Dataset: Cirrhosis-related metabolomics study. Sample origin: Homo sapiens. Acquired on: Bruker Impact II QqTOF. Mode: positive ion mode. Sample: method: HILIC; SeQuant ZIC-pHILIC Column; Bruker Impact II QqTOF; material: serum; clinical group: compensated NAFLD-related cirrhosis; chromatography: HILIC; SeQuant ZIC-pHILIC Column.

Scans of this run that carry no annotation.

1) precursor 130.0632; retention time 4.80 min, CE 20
77.038 <9.4%> 86.097 <12.3%> 95.050 <8.3%> 103.055 <27.6%> 105.045 <17.3%> 130.064 <100.0%>

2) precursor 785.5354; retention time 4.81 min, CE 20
89.059 <100.0%> 103.076 <41.9%> 117.091 <48.2%> 133.086 <95.6%> 147.101 <71.6%> 184.073 <71.1%>

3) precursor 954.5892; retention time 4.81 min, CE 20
494.332 <3.1%> 496.340 <100.0%> 497.343 <32.4%> 498.349 <4.9%> 520.340 <10.5%> 521.346 <4.3%> 522.355 <21.3%> 523.360 <6.7%> 524.371 <40.8%> 525.375 <4.9%>

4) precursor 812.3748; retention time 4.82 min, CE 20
89.060 <25.9%> 103.075 <23.9%> 133.085 <43.8%> 147.100 <14.9%> 496.339 <100.0%> 497.344 <27.0%>

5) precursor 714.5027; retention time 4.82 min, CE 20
89.059 <100.0%> 103.076 <71.5%> 133.085 <56.2%> 147.101 <55.6%> 191.127 <33.1%> 235.156 <32.9%>

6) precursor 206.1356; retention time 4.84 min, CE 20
97.101 <64.9%> 125.096 <100.0%> 171.100 <63.2%> 189.111 <46.8%>

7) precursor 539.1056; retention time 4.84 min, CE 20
104.107 <9.6%> 184.072 <10.3%> 539.113 <100.0%>

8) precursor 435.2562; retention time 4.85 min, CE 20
98.983 <45.1%> 155.010 <96.6%> 223.166 <37.5%> 263.236 <41.8%> 337.274 <100.0%> 338.279 <40.6%> 339.287 <61.5%> 415.308 <43.3%> 419.260 <41.8%>

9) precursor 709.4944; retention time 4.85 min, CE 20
89.060 <100.0%> 103.076 <36.5%> 133.086 <44.4%> 147.101 <39.1%> 177.110 <28.2%> 191.127 <27.1%>

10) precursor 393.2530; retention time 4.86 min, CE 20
71.085 <33.2%> 95.086 <22.7%> 155.010 <100.0%> 239.237 <25.6%> 376.262 <23.7%>

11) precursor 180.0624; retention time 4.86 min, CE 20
105.034 <100.0%>

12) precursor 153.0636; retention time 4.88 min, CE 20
92.049 <41.8%> 136.037 <100.0%> 153.064 <88.8%>

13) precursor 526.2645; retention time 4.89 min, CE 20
104.107 <63.6%> 105.111 <4.7%> 184.072 <82.2%> 185.075 <6.5%> 506.361 <5.6%> 523.360 <3.1%> 524.372 <100.0%>

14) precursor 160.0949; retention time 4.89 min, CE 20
100.076 <100.0%>

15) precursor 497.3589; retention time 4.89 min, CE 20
86.097 <3.0%> 104.107 <61.6%> 105.111 <3.8%> 184.072 <100.0%> 185.076 <6.7%> 478.330 <4.7%>

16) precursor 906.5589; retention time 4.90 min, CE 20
496.340 <100.0%> 497.343 <33.8%> 498.349 <6.4%>

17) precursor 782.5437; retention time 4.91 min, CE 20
89.060 <100.0%> 101.096 <26.5%> 103.076 <67.7%> 133.085 <62.3%> 147.101 <35.1%> 177.113 <28.1%> 184.072 <55.8%> 496.340 <41.2%>

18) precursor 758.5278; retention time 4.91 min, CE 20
89.060 <100.0%> 103.075 <49.3%> 133.086 <60.9%> 147.101 <41.1%> 177.110 <28.3%> 184.072 <80.7%> 191.127 <25.8%>

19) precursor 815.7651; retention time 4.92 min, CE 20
89.060 <65.5%> 103.075 <49.7%> 133.084 <51.5%> 147.100 <28.3%> 496.340 <100.0%> 497.342 <32.8%>

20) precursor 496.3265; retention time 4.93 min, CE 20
86.097 <3.1%> 104.107 <62.5%> 105.111 <3.5%> 184.072 <100.0%> 185.076 <6.5%> 478.330 <4.7%>

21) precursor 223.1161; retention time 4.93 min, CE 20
103.039 <100.0%>

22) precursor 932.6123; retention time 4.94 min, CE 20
496.340 <100.0%> 497.344 <31.6%> 498.347 <6.5%> 522.355 <6.4%> 524.371 <14.6%> 525.374 <4.8%>

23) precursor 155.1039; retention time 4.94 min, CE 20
109.077 <64.5%> 136.038 <100.0%> 153.064 <92.9%>

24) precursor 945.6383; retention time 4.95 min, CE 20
463.236 <4.8%> 496.340 <100.0%> 497.343 <29.6%> 498.350 <6.8%> 510.358 <6.3%>

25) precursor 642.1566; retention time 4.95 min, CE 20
89.060 <4.8%> 642.154 <100.0%>

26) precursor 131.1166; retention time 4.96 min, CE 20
86.096 <100.0%> 103.055 <44.9%>

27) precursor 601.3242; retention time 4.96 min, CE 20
155.010 <12.5%> 339.291 <12.9%> 341.305 <100.0%> 342.309 <24.2%> 583.328 <28.0%> 584.331 <11.6%>

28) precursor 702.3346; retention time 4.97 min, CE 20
89.061 <33.8%> 103.075 <18.6%> 133.084 <21.0%> 147.101 <11.8%> 177.109 <11.7%> 184.072 <100.0%>

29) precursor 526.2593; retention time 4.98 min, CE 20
86.096 <3.4%> 104.107 <60.7%> 105.111 <4.1%> 184.072 <74.8%> 185.076 <7.5%> 463.233 <4.1%> 506.361 <6.2%> 523.358 <3.6%> 524.372 <100.0%>

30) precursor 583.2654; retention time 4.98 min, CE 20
155.009 <29.3%> 295.106 <70.8%> 297.123 <100.0%> 341.307 <40.2%> 566.330 <26.8%> 581.240 <91.7%>

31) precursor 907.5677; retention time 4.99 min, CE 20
496.341 <100.0%> 497.345 <33.3%> 498.349 <6.3%>

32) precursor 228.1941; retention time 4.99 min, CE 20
95.086 <100.0%>

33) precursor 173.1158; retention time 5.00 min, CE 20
130.064 <100.0%>

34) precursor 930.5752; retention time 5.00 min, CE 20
496.341 <100.0%> 497.345 <33.2%> 498.349 <7.0%> 520.340 <3.0%> 522.358 <5.9%> 524.372 <13.3%>

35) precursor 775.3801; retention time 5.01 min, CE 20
87.044 <22.6%> 89.060 <100.0%> 103.076 <47.9%> 133.085 <93.0%> 147.099 <43.6%> 177.110 <30.6%> 191.126 <33.4%> 496.340 <26.5%>

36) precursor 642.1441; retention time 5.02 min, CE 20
89.059 <100.0%>

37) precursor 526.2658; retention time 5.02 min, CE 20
86.096 <3.2%> 104.107 <63.9%> 105.111 <3.9%> 184.072 <72.1%> 185.076 <6.1%> 463.233 <6.3%> 506.361 <5.7%> 523.360 <3.4%> 524.371 <100.0%>

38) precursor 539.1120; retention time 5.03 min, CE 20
104.107 <3.2%> 539.112 <100.0%>

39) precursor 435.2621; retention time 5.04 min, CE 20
98.983 <32.5%> 155.009 <100.0%> 263.234 <27.9%> 337.271 <92.0%> 339.289 <37.8%> 415.303 <28.8%> 417.241 <32.3%> 419.255 <29.0%>

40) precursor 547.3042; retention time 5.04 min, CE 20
104.107 <49.0%> 184.073 <64.3%> 197.080 <42.2%> 335.184 <12.8%> 414.300 <100.0%> 415.306 <29.2%> 432.311 <36.0%> 433.315 <14.6%> 544.343 <19.4%> 545.342 <31.0%> 547.307 <11.3%>

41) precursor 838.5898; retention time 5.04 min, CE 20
89.060 <63.0%> 101.058 <25.3%> 103.075 <51.9%> 133.085 <54.1%> 147.101 <33.8%> 177.113 <31.4%> 496.342 <100.0%> 497.343 <30.7%> 524.376 <50.8%>

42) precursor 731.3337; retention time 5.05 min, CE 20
73.065 <16.5%> 87.045 <19.7%> 89.060 <100.0%> 101.095 <20.1%> 103.075 <41.9%> 133.085 <70.7%> 147.101 <41.0%> 177.112 <24.2%> 184.071 <22.8%> 191.128 <22.3%>

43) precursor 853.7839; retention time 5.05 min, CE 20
89.060 <100.0%> 133.085 <45.5%> 147.101 <26.8%> 496.341 <40.2%>

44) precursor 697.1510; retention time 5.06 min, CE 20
89.060 <100.0%> 103.075 <54.2%> 133.085 <97.9%> 147.101 <40.5%> 184.072 <35.0%> 191.126 <29.7%>

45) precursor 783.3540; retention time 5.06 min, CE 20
89.059 <100.0%> 101.095 <26.6%> 103.075 <42.1%> 117.090 <23.6%> 131.105 <22.5%> 133.085 <92.8%> 147.100 <33.7%> 184.072 <76.6%> 191.126 <25.0%> 496.341 <29.1%>

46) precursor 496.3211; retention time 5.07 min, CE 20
86.096 <3.1%> 104.107 <64.0%> 105.111 <3.6%> 184.072 <100.0%> 185.076 <6.2%> 478.330 <5.3%>

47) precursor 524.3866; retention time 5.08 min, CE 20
86.096 <3.5%> 104.107 <77.5%> 105.111 <4.1%> 184.072 <100.0%> 185.076 <7.1%> 287.200 <4.1%> 463.234 <6.7%> 506.362 <5.7%> 522.356 <38.4%>

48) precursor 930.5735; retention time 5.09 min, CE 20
496.341 <100.0%> 497.343 <29.8%> 498.348 <6.1%> 522.357 <6.0%> 524.372 <12.3%>

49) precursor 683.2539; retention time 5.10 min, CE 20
89.060 <100.0%> 103.076 <55.9%> 133.085 <89.6%> 147.100 <34.6%> 333.145 <34.1%> 663.447 <53.8%> 664.456 <53.0%> 683.252 <67.5%>

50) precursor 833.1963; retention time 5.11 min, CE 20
89.060 <100.0%> 103.075 <60.6%> 117.090 <25.2%> 133.085 <62.8%> 147.102 <32.5%> 177.109 <28.8%> 191.128 <28.1%> 496.342 <36.4%> 497.348 <26.4%> 522.354 <25.3%> 524.372 <42.0%>

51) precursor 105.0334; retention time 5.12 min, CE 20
105.046 <100.0%>

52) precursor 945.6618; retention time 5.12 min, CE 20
463.232 <5.3%> 496.340 <100.0%> 497.343 <29.6%> 498.345 <5.2%>

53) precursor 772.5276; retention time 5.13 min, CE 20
89.060 <100.0%> 103.076 <48.5%> 117.091 <16.8%> 133.085 <72.2%> 147.100 <26.7%> 177.112 <21.1%> 191.127 <34.4%>

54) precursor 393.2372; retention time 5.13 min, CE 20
71.086 <27.0%> 155.010 <100.0%>

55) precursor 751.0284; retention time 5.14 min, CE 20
87.080 <18.2%> 89.059 <100.0%> 101.060 <25.0%> 101.097 <18.3%> 103.075 <48.1%> 133.085 <65.4%> 147.100 <45.2%> 161.115 <15.6%> 177.111 <20.6%> 191.126 <17.5%> 205.145 <19.1%>

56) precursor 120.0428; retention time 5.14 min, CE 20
72.081 <100.0%>

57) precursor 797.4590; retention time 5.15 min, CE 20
87.080 <6.3%> 89.059 <33.2%> 101.096 <6.8%> 103.076 <11.3%> 117.091 <7.0%> 131.106 <4.9%> 133.086 <21.1%> 147.100 <6.8%> 177.111 <8.2%> 184.072 <4.5%> 191.126 <6.4%> 205.144 <5.0%> 496.341 <100.0%> 497.343 <36.0%> 498.342 <6.3%>

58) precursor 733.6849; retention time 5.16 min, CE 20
87.045 <22.7%> 87.080 <23.8%> 89.060 <98.1%> 101.059 <17.2%> 101.096 <21.2%> 103.077 <47.1%> 117.090 <21.7%> 133.085 <100.0%> 147.101 <39.7%> 177.111 <18.6%> 191.127 <32.6%> 301.118 <45.5%>

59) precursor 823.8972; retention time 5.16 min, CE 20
87.081 <19.8%> 89.060 <100.0%> 103.076 <47.4%> 133.085 <58.6%> 147.100 <40.2%> 177.110 <28.7%> 191.127 <30.4%> 393.238 <25.5%> 496.338 <56.9%> 497.343 <24.9%> 522.355 <50.5%> 523.355 <20.1%> 524.371 <86.5%> 525.371 <37.8%>

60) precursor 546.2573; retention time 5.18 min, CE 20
104.107 <37.0%> 184.072 <54.5%> 185.079 <8.8%> 197.079 <100.0%> 198.084 <8.3%> 335.186 <39.6%> 336.190 <9.2%> 353.196 <17.6%> 414.301 <29.2%> 415.304 <10.0%> 432.311 <11.2%> 544.341 <50.7%> 546.257 <6.9%>

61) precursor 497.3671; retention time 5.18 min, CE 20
86.096 <3.5%> 104.107 <65.1%> 105.111 <4.4%> 184.072 <100.0%> 185.076 <7.0%> 478.330 <5.3%>

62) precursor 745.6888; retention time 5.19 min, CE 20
87.043 <16.3%> 87.081 <18.0%> 89.059 <100.0%> 103.075 <38.9%> 117.090 <16.6%> 133.085 <75.1%> 147.100 <48.6%> 177.113 <17.3%> 191.126 <30.0%> 235.154 <19.3%>

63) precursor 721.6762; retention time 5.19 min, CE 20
73.028 <17.9%> 87.044 <14.5%> 89.060 <100.0%> 101.060 <19.1%> 103.076 <44.1%> 129.089 <20.2%> 131.105 <14.2%> 133.085 <64.6%> 147.101 <31.5%> 177.111 <30.9%> 191.126 <22.2%> 235.153 <15.9%>

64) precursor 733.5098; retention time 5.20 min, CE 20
87.045 <20.1%> 87.080 <27.0%> 89.060 <100.0%> 101.061 <18.2%> 101.096 <26.8%> 103.076 <45.0%> 117.090 <22.1%> 133.086 <77.6%> 145.122 <18.3%> 147.101 <38.8%> 177.111 <24.2%> 191.128 <23.1%> 205.143 <17.3%> 235.153 <18.8%> 301.119 <34.3%>

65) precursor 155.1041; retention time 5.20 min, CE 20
108.043 <61.2%> 136.039 <84.3%> 153.064 <100.0%>

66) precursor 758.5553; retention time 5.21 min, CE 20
87.043 <11.1%> 89.060 <55.6%> 101.060 <11.4%> 101.095 <20.4%> 103.075 <37.5%> 117.091 <12.8%> 129.090 <13.6%> 131.107 <11.7%> 133.085 <49.3%> 147.100 <26.1%> 177.110 <19.7%> 184.072 <100.0%> 191.126 <23.5%> 205.141 <16.5%> 301.118 <14.6%>

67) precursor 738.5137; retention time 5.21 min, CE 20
87.043 <20.3%> 87.081 <22.4%> 89.060 <100.0%> 101.061 <17.0%> 103.075 <50.0%> 117.090 <18.1%> 133.085 <64.8%> 145.120 <18.1%> 147.100 <35.6%> 159.136 <14.5%> 177.112 <16.1%> 191.127 <18.7%> 301.117 <26.8%> 496.339 <33.8%>

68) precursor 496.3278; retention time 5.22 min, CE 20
86.096 <3.1%> 104.107 <66.1%> 105.111 <4.2%> 184.072 <100.0%> 185.076 <6.7%> 478.331 <4.9%>

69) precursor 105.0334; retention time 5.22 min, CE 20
77.038 <73.4%> 105.036 <100.0%>

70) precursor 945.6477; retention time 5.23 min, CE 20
496.340 <100.0%> 497.344 <34.7%> 498.348 <6.0%>

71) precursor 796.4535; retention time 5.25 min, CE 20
87.080 <4.7%> 89.060 <16.7%> 101.060 <4.6%> 101.097 <4.1%> 103.076 <8.2%> 133.085 <12.3%> 145.121 <3.7%> 147.100 <5.1%> 177.111 <5.7%> 184.072 <3.3%> 191.126 <4.0%> 496.340 <100.0%> 497.344 <34.4%> 498.347 <7.1%>

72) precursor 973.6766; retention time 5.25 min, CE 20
450.325 <4.6%> 496.340 <37.1%> 497.344 <12.4%> 520.343 <6.2%> 521.342 <3.7%> 522.355 <33.3%> 523.360 <13.8%> 524.372 <100.0%> 525.376 <31.3%> 526.380 <6.8%>

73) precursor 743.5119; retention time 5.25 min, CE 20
85.065 <16.1%> 87.044 <17.7%> 87.080 <33.6%> 89.060 <100.0%> 101.060 <17.9%> 103.076 <64.1%> 133.085 <76.3%> 145.122 <16.7%> 147.102 <45.2%> 177.110 <35.6%> 191.127 <29.0%> 205.143 <21.0%> 249.171 <15.2%>

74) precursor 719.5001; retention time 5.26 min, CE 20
87.081 <24.0%> 89.060 <100.0%> 101.059 <14.4%> 101.094 <14.2%> 103.076 <41.2%> 115.113 <15.6%> 117.091 <15.1%> 129.091 <14.7%> 133.086 <64.0%> 147.100 <36.7%> 177.111 <28.9%> 191.126 <22.6%> 205.141 <13.9%>
